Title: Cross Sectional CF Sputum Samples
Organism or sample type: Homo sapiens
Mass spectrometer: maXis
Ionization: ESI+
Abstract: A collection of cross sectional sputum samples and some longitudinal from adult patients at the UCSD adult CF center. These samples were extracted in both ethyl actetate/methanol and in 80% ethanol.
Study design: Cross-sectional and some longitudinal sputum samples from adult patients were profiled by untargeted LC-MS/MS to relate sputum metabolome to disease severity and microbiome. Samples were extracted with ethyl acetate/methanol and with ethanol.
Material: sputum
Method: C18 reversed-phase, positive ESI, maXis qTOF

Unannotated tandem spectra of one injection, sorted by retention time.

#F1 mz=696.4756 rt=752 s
strong (>30%): 560.4996 561.4990
medium (5-30%): 109.0626 147.0119 151.1502 158.9617 160.0362 162.0443 190.0681 211.0858 217.0803 226.9509 258.0085 265.0293 267.8458 343.2175 368.0687 397.2951 421.7634 440.2972 472.8934 510.9401

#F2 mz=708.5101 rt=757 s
strong (>30%): 495.2635 551.3263 552.3286 607.3881 608.3911 663.4540 664.4591
medium (5-30%): 162.0746 203.0679 216.9227 226.9502 226.9753 254.8348 281.2473 439.2022 439.3340 440.1511 473.3170 496.2736 553.3435 639.5123 665.4737

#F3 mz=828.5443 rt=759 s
strong (>30%): 165.1133 166.0980
medium (5-30%): 101.0623 124.0891 131.0787 148.0887 162.0987 163.0903 164.1164 164.9034 167.0981 168.1109 170.0820 190.0267 216.9206 218.9173 226.9503 233.0231 260.1776 260.9542 269.9904 425.9947

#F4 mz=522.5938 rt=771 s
strong (>30%): 522.5895
medium (5-30%): 80.9607 84.0828 89.0577 90.9776 135.0025 151.0108 158.9669 169.0519 190.0077 190.9240 191.0146 204.0009 210.1423 217.9362 232.9535 262.9362 270.2905 271.3315 283.2878 341.1985 520.5750

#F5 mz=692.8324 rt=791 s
strong (>30%): 216.9223 218.9218 226.9514 352.8892 362.9210
medium (5-30%): 87.0412 90.9813 158.9632 161.8517 184.0732 243.9388 265.9974 270.8926 294.9429 353.9054 354.8882 358.7686 359.8576 375.0111 426.1546 427.7936 486.9717

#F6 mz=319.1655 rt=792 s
strong (>30%): 213.1140 319.1637
medium (5-30%): 107.0641 124.0430 161.0864 205.1085 210.1162 212.1048 215.0287 221.0844 230.1432 235.0942 236.1108 237.1107 238.1053 238.1106 241.1247 261.1109 262.1137 277.1316 278.1346 306.1690
